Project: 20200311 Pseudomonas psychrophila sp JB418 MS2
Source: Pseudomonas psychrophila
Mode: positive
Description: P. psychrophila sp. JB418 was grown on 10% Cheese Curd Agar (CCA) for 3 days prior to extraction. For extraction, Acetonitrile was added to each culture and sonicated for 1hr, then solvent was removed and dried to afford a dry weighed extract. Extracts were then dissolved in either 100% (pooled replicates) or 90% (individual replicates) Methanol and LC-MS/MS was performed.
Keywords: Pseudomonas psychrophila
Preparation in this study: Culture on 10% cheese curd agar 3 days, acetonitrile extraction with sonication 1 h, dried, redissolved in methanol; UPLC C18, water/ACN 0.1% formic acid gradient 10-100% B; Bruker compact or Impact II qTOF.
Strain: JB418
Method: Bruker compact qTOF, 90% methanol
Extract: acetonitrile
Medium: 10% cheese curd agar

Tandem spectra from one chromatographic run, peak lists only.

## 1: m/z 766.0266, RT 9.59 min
strong (>30%): 382.0164 384.0159 466.1149 468.1066
medium (5-30%): 144.9526 172.1154 173.1245 178.9383 178.9692 184.0733 185.9864 187.9842 215.1167 229.0770 256.9199 383.0073 385.0192 386.0397 386.1506 387.0113 436.6629 466.1985 467.1315 468.2220 469.1146 470.1050 475.2870 549.4490

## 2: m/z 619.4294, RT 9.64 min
strong (>30%): 619.4348
medium (5-30%): 176.0144 185.8992 284.0858 370.8109 375.8032 411.4477 447.8763 460.1508 461.8100 469.2616 491.2843 493.6761 560.7249
weak (<5%): 250.7827 326.7385 445.0959

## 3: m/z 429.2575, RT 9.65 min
strong (>30%): 148.9763 152.1480 163.9699 165.0835 169.1187 179.1484 181.0045 185.1227 187.0267 191.8888 191.9489 201.8668 213.9561 245.3029 258.8162 259.1548 265.9134 297.7559 303.3436 309.2827 309.9096 310.2712 311.3036 313.3154 317.1716 337.1792 410.1579 417.2997

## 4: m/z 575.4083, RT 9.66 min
strong (>30%): 575.4131
medium (5-30%): 154.9893 167.0776 168.8750 180.0150 220.8434 228.8639 239.7870 263.7445 282.7775 309.7062 312.1638 333.9096 345.0469 347.0872 358.8800 358.9382 358.9864 382.9552 383.9911 384.2918 389.4778 431.2626 444.6941 464.2342 527.7059 537.1722 537.5446

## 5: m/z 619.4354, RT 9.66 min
strong (>30%): 619.4377
medium (5-30%): 167.0211 170.0395 173.0147 179.1338 218.0564 245.9534 250.1142 257.9878 263.1843 337.1840 338.2161 340.3195 344.8389 346.8931 364.2686 370.0033 388.8891 403.4437 404.0616 415.0049 437.7726 440.3956 457.3702 460.4738 462.2539 540.0275 546.3051

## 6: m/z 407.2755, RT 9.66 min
strong (>30%): 149.0246
medium (5-30%): 150.0294 167.0370 181.0546 405.2610
weak (<5%): 151.0323 165.0372 168.0249 174.9923 184.0918 187.1116 195.0629 201.8923 211.7908 212.7995 231.1105 233.9953 255.1461 263.9752 276.8707 280.8102 301.1501 310.7992 311.0262 318.8061 325.0070 367.1558 405.3129

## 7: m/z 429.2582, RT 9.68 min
strong (>30%): 149.0218 189.0145 301.1474 311.2908 318.1613 334.4044 429.2549
medium (5-30%): 147.9943 149.1476 151.0786 158.0202 167.9954 169.1153 170.9756 172.8829 184.9246 232.0944 267.0113 271.0850 284.1255 311.3415 318.1310 319.1981 321.3305 334.1523 350.8053 365.1673 398.1931

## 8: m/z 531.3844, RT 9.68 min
strong (>30%): 531.3853
medium (5-30%): 150.1390 154.9876 162.8708 163.0181 179.0257 181.0506 189.0465 202.1010 202.8765 219.0288 257.0192 267.9188 271.9839 291.9528 312.9627 319.2826 327.9986 330.1401 332.1533 346.3106 357.1556 373.0032 376.7600 383.0508 407.8347 420.2668 425.9267

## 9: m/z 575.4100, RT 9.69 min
strong (>30%): 575.4084
medium (5-30%): 147.0919 155.0144 158.9732 182.0025 198.1096 223.1463 226.8470 230.8065 241.9044 253.0904 272.8951 280.8798 315.1802 343.7936 348.8515 361.1061 378.3201 386.6729 416.3087 426.6564 430.9586 442.2024 451.6723 517.7720 534.8989 548.6321 573.2620

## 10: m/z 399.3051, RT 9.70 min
strong (>30%): 399.3069
medium (5-30%): 153.8682 156.9969 158.0152 167.0767 170.0924 172.0038 172.0287 187.0210 191.0370 196.0148 203.9768 209.0944 214.9438 221.9361 231.2584 251.0877 257.0023 260.0090 302.9971 311.3246 319.8952 322.3471 324.0142 356.7549 369.2032 397.1987 397.4571

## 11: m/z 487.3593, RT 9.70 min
strong (>30%): 487.3580
medium (5-30%): 149.0252
weak (<5%): 173.0742 177.0218 196.0286 200.0128 200.8737 206.0193 222.1781 234.1940 246.0850 248.0383 250.0867 261.9531 263.8754 270.9651 290.0632 300.9473 316.8501 325.2241 333.9553 335.1418 339.1396 344.1288 366.4429 390.8278 439.8564 485.3602

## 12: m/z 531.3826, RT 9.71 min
strong (>30%): 531.3870
medium (5-30%): 150.0296 172.0117 233.1897 273.0022
weak (<5%): 156.0981 159.9891 174.0664 177.1217 179.0445 184.1019 195.0061 198.1519 215.8088 234.1089 234.2137 239.1569 249.7925 262.7743 274.7413 278.9755 290.2972 312.3506 323.8903 334.1910 438.9096 444.9554 445.7788

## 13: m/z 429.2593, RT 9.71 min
strong (>30%): 311.2913
medium (5-30%): 147.0151 151.1174 170.0282 173.9949 180.9727 191.1464 199.1611 213.0198 225.8866 250.8107 265.3101 265.9360 268.8827 288.0403 301.1513 305.9523 312.2955 315.1205 317.1375 324.3388 333.1473 346.1581 346.9934 367.0389 371.1564 393.7858 429.2572

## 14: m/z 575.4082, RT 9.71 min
strong (>30%): 575.4106
medium (5-30%): 172.0343 176.0093 177.1087 185.1742 223.1739 233.2010 235.7899 277.2077 283.2660 300.9473 305.2614 310.8864 326.3673 344.4156 355.2902 373.2300 388.1949 389.7644 393.1240 407.2993 446.1622 448.9305 454.7191 458.8698 478.9923 492.8706 562.7947

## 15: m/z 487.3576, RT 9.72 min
strong (>30%): 487.3581
medium (5-30%): 256.2586
weak (<5%): 144.8651 166.0928 167.1470 176.9653 178.1264 190.0921 203.8714 207.1178 223.0424 244.8441 278.2242 297.1124 304.1380 316.9692 338.7726 340.1644 350.2708 352.1879 371.0203 385.2836 393.9440 394.9892 424.1295 425.2163 446.0974 468.2537

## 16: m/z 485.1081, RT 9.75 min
strong (>30%): 223.0612 485.1136
medium (5-30%): 156.1213 172.8732 177.8716 179.0618 192.0068 202.0327 217.8675 225.9276 227.0323 227.0518 228.8705 241.0587 253.8832 301.0600 301.1343 301.1848 302.1487 303.0704 303.1259 303.2369 303.8709 341.1772 365.0008 389.0923 402.1040 419.2050

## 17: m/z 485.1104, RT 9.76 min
strong (>30%): 217.8647 235.8848 329.9802 485.1164
medium (5-30%): 159.9680 177.1166 216.8790 218.8673 224.1212 227.0475 245.8613 247.9205 253.8821 257.8336 263.9469 281.1099 295.9508 301.9541 311.9636 315.9670 326.8918 337.1889 343.0420 356.1441 360.9977 382.0479 385.8152 445.0537

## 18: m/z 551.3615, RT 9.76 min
strong (>30%): 155.9924 170.0034 184.0205 188.0134 198.0311 202.0276 283.1333 301.1484 319.1541
medium (5-30%): 144.9990 151.0080 151.0305 151.9909 159.9789 169.9787 186.0026 197.0269 200.0111 230.0800 268.9568 282.1249 286.1590 382.2107 383.2594 401.2026 408.8806 415.2197 421.3279

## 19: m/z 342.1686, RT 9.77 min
strong (>30%): 340.3933
medium (5-30%): 150.9873 154.1396 168.8791 174.0024 177.8897 187.0314 188.0098 189.1648 199.1657 211.0046 217.0816 222.9187 231.1293 233.9092 238.0930 240.2273 243.0830 243.1030 247.8507 249.8782 253.9914 255.0480 259.0780 260.1033 272.0989 276.0307 285.1435

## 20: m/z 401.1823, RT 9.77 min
strong (>30%): 399.3059
medium (5-30%): 150.1133 153.0689 154.0465 155.9854 156.0287 157.0245 160.0057 174.8872 185.0851 190.9780 199.0488 230.0884 245.1975 251.8248 256.0838 263.1280 274.9485 283.2703 289.8865 311.3597 315.2393 368.8369 373.0822 378.7368 391.1288 391.1823 399.3604

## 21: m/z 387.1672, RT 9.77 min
strong (>30%): 385.2929
medium (5-30%): 145.9465 152.9981 156.9952 160.0236 160.9764 169.0259 172.1017 172.1206 195.0353 198.0284 201.8824 203.9272 205.9285 217.1031 220.1169 246.0357 251.1169 266.7985 296.3230 296.3419 303.0913 303.2322 328.9878 330.2147 338.3674 368.3883 369.3863

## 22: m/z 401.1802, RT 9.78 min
strong (>30%): 399.3101
medium (5-30%): 149.9421 150.1183 151.9348 154.0028 157.0238 158.0224 159.0783 181.8974 189.0200 199.1442 201.9153 207.9991 243.0959 249.0809 255.1653 256.2726 259.0264 259.8434 283.2666 283.2971 284.2635 289.1135 296.3006 338.9972 350.1740 356.1856 359.1929

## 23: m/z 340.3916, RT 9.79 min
strong (>30%): 340.3877
medium (5-30%): 146.9940 152.0233 156.9737 163.0680 164.9879 166.1372 196.9973 197.0224 199.8790 202.8768 207.9247 214.0685 217.0558 219.1183 228.0118 229.8653 240.8838 251.1064 261.0855 275.1132 296.2832
weak (<5%): 156.0728 187.0128 197.8549 220.0762 288.8658 290.0340

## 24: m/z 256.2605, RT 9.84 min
strong (>30%): 256.2614
medium (5-30%): 149.1364 154.1646 163.9628 170.0322 172.1747 176.9689 185.8853 186.1796 188.0094 189.0383 190.8729 195.0423 199.8632 200.2025 200.2264 200.8661 212.9972 221.9051 228.9335 229.0930 241.8947 246.2649

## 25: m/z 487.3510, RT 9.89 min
strong (>30%): 160.9022 161.9931 170.9145 182.8430 193.8936 201.1776 206.0477 207.1777 217.0149 227.8034 234.9409 241.8202 251.8596 261.9480 292.7799 309.9508 314.7942 315.0876 315.8571 336.7963 338.7249 355.8347 366.1564 381.1992 406.7612 423.7298 435.8580 485.1286

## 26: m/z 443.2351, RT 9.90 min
strong (>30%): 443.2390
medium (5-30%): 191.9778 218.0218 262.0116 315.1881 331.1236 353.8654 374.1408 375.1358 441.2268
weak (<5%): 205.9931 211.1212 222.0315 243.8399 259.9955 282.1066 309.1885 323.0844 330.7039 353.3300 353.3951 360.1909 360.9590 399.1069 402.1877 419.2189 419.2498 433.2460

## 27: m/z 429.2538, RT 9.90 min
strong (>30%): 311.2955 312.2918
medium (5-30%): 155.9720 157.0501 159.9647 167.9854 178.0185 179.1462 179.1753 181.0129 182.9535 189.0414 214.8534 245.7894 248.8514 265.1085 318.1326 331.9798 335.2120 345.1677 346.1575 349.1660 352.2227 366.1819 378.1857 385.8652 413.2582 427.3398

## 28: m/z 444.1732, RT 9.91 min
strong (>30%): 187.0051 191.9753 204.0124 234.0150 254.0946 262.0112 315.1749 374.1356 442.2341
medium (5-30%): 144.9621 167.0053 170.0103 170.9834 183.1788 186.0040 204.0729 212.0457 244.0018 260.0227 263.0377 327.2455 328.1394 346.1454 346.8388 386.0782 392.1424 406.1673 428.3122

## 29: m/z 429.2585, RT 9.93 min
strong (>30%): 167.1017 169.1132 171.0053 189.0179 245.8955 301.1409 311.3029 315.1212 346.1516 427.2411
medium (5-30%): 173.9072 184.0394 196.9615 223.0243 229.9479 247.1452 254.0030 264.9013 267.1487 281.2096 283.1153 291.1281 317.1272 342.2052 348.1628 364.1784 386.3561 427.3361

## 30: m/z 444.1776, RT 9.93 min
strong (>30%): 145.9654 154.0162 157.9995 168.0050 181.9930 196.0491 198.0335 201.8569 205.9984 216.0390 233.8017 236.8352 242.1428 252.8500 254.1082 260.0291 262.0152 275.1101 292.8814 293.8567 318.7798 328.1411 330.9838 334.7953 346.7732 350.8214 396.9271 411.8063
